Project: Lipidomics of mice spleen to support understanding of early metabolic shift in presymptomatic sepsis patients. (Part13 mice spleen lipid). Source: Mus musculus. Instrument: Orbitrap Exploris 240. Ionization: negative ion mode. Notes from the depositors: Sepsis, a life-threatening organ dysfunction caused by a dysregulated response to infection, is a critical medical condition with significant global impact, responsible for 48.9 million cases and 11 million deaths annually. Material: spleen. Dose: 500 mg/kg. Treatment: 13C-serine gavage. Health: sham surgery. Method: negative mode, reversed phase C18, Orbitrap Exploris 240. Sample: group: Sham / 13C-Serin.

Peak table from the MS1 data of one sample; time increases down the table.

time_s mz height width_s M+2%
2 336.859 1.1e5 3 -
32 257.819 6.7e5 3 -
32 255.822 6.3e5 3 -
32 259.816 2.1e5 3 -
32 219.892 2.0e5 3 -
32 339.916 1.9e5 3 -
32 341.913 1.3e5 3 -
32 223.839 1.2e5 11 -
32 492.109 9.8e4 4 -
33 209.834 5.3e5 3 -
33 278.828 1.9e5 3 -
33 221.889 1.8e5 3 -
33 280.825 1.2e5 3 -
33 228.846 7.8e5 3 -
33 242.898 7.1e5 3 -
33 230.843 5.6e5 3 -
33 244.895 4.3e5 3 -
34 267.073 2.3e5 3 -
34 252.927 1.8e5 3 -
34 211.018 1.4e5 3 -
35 280.952 1.6e5 3 -
35 248.960 1.5e5 6 -
35 378.918 1.5e5 8 -
35 243.062 1.0e5 3 -
35 226.966 9.8e4 11 -
37 221.025 3.8e5 13 -
37 394.892 1.0e5 6 -
37 282.989 2.1e5 5 -
37 283.938 1.0e5 3 -
38 328.995 7.2e5 5 33
38 260.932 3.2e5 5 -
38 262.929 2.9e5 5 -
38 355.009 2.0e5 5 -
38 230.957 2.0e5 5 -
38 241.039 1.8e5 5 -
38 329.013 1.5e5 5 -
38 291.885 1.4e5 6 -
38 242.176 1.4e5 5 -
38 293.882 1.1e5 5 -
38 327.932 1.1e5 5 -
39 535.996 8.3e5 3 27
39 339.955 7.2e5 5 11
39 282.010 6.8e5 5 -
39 342.992 5.5e5 5 -
39 225.008 4.0e5 5 -
39 224.027 3.7e5 5 -
39 225.025 3.6e5 5 -
39 325.017 2.5e5 5 46
39 253.015 1.7e5 4 -
39 352.933 1.7e5 4 -
39 296.987 1.5e5 4 -
39 369.898 1.4e5 6 -
39 387.000 1.3e5 3 -
39 431.045 1.3e5 3 -
39 507.043 1.3e5 3 -
39 398.938 1.2e5 4 -
39 297.022 1.2e5 5 -
39 456.862 1.2e5 7 -
39 322.941 1.1e5 4 -
39 205.044 1.1e5 5 -
39 297.939 1.0e5 5 -
39 312.912 1.0e5 5 -
39 301.931 7.6e5 5 -
39 459.998 7.1e5 3 18
39 384.000 6.3e5 4 21
39 283.006 5.1e5 5 -
39 385.961 4.4e5 5 -
39 219.060 2.7e5 7 -
39 255.945 2.5e5 4 -
39 355.047 1.9e5 4 -
39 254.937 1.9e5 5 -
39 361.916 1.8e5 5 -
39 293.900 1.5e5 5 -
39 373.935 1.4e5 4 -
39 388.910 1.4e5 5 -
39 357.966 1.3e5 4 -
39 265.973 1.2e5 4 -
39 521.981 1.2e5 3 -
39 247.963 1.2e5 4 -
40 228.960 3.0e5 7 -
40 319.080 1.5e5 6 -
40 349.916 1.4e5 5 -
40 252.996 1.2e5 12 -
40 343.994 1.1e5 6 -
41 610.015 1.2e5 5 -
42 207.837 2.5e5 7 -
42 229.920 1.1e5 8 -
42 221.842 3.2e5 6 -
42 439.922 2.9e5 3 -
42 341.049 2.3e5 9 -
42 441.919 2.1e5 3 -
42 401.950 1.9e5 2 -
42 321.059 1.8e5 3 -
42 426.952 1.8e5 3 -
42 407.940 1.7e5 3 -
42 293.046 1.3e5 2 -
42 255.822 1.2e5 5 -
43 261.070 2.4e5 5 -
43 203.065 1.9e5 5 -
43 210.884 1.7e5 5 -
43 411.979 1.3e5 3 -
43 400.860 1.3e5 3 -
43 461.019 1.2e5 6 -
44 323.969 7.8e5 4 -
44 609.037 4.2e5 5 -
44 267.002 3.9e5 5 -
44 610.035 3.3e5 5 -
44 304.958 3.2e5 5 -
44 267.096 2.2e5 3 -
44 269.000 2.1e5 5 -
44 427.989 1.8e5 7 -
44 339.992 1.5e5 5 -
44 398.862 1.2e5 3 -
44 299.044 7.1e5 3 -
44 209.155 6.2e5 3 -
44 410.221 6.1e5 3 -
44 315.058 6.1e5 3 -
44 325.184 5.7e5 5 -
44 488.238 5.1e5 3 -
44 253.145 5.1e5 3 -
44 451.969 4.2e5 5 -
44 295.091 4.0e5 3 -
44 325.967 3.8e5 4 -
44 421.226 3.6e5 4 -
44 677.221 3.1e5 3 -
44 434.872 3.0e5 54 -
44 395.005 3.0e5 3 -
44 351.034 2.8e5 4 -
44 269.131 2.6e5 2 -
44 373.045 2.5e5 4 -
44 437.240 2.1e5 2 -
44 397.002 2.1e5 4 -
44 548.090 2.0e5 5 -
44 353.031 1.6e5 4 -
44 259.924 1.5e5 4 -
44 201.071 1.5e5 7 -
44 277.184 1.4e5 12 -
44 558.119 1.2e5 3 -
44 316.057 1.1e5 3 -
45 203.087 7.2e5 8 -
45 311.169 6.4e5 3 -
45 240.059 5.9e5 5 -
45 226.006 5.4e5 3 -
45 241.056 5.3e5 4 -
45 227.005 3.8e5 4 -
45 339.200 3.6e5 4 -
45 529.166 3.5e5 3 -
45 578.032 3.2e5 4 -
45 384.949 2.7e5 3 -
45 456.991 2.5e5 3 -
45 310.871 1.8e5 8 -
45 404.150 1.6e5 3 -
45 488.113 1.4e5 4 -
45 400.944 1.4e5 5 -
45 381.950 1.3e5 5 -
45 378.858 1.3e5 16 -
45 700.804 1.0e5 16 -
45 291.200 1.0e5 3 -
46 530.042 7.8e5 5 -
46 338.984 4.1e5 5 -
46 493.242 3.9e5 12 -
46 339.056 3.6e5 5 -
46 459.980 3.1e5 5 -
46 382.949 2.3e5 5 -
46 476.011 1.9e5 5 -
46 203.074 1.9e5 13 -
46 378.950 1.9e5 4 -
46 451.949 1.8e5 4 -
46 435.962 1.4e5 4 -
46 387.959 1.3e5 5 -
46 429.050 1.1e5 4 -
46 418.894 1.1e5 20 -
46 431.026 8.3e5 4 -
46 608.036 7.4e5 5 -
46 265.148 6.6e5 3 -
46 449.951 3.9e5 3 -
46 365.090 2.6e5 5 -
46 261.115 2.2e5 4 -
46 670.251 2.2e5 3 -
46 398.036 1.6e5 6 -
46 369.080 1.4e5 5 -
46 338.060 1.3e5 5 -
46 431.967 1.2e5 5 -
46 231.932 1.2e5 6 -
46 305.917 1.1e5 14 -
46 660.222 1.0e5 3 -
47 371.958 7.5e5 6 -
47 399.035 6.2e5 5 -
47 327.034 5.4e5 6 87
47 328.956 4.4e5 6 -
47 377.947 3.9e5 6 -
47 371.066 3.9e5 5 -
47 371.041 3.7e5 5 -
47 638.833 1.2e5 16 -
47 586.820 1.0e5 14 -
48 396.959 6.0e5 6 -
48 386.931 2.3e5 5 -
48 361.929 1.9e5 5 -
48 423.016 1.9e5 5 -
48 330.953 1.5e5 7 -
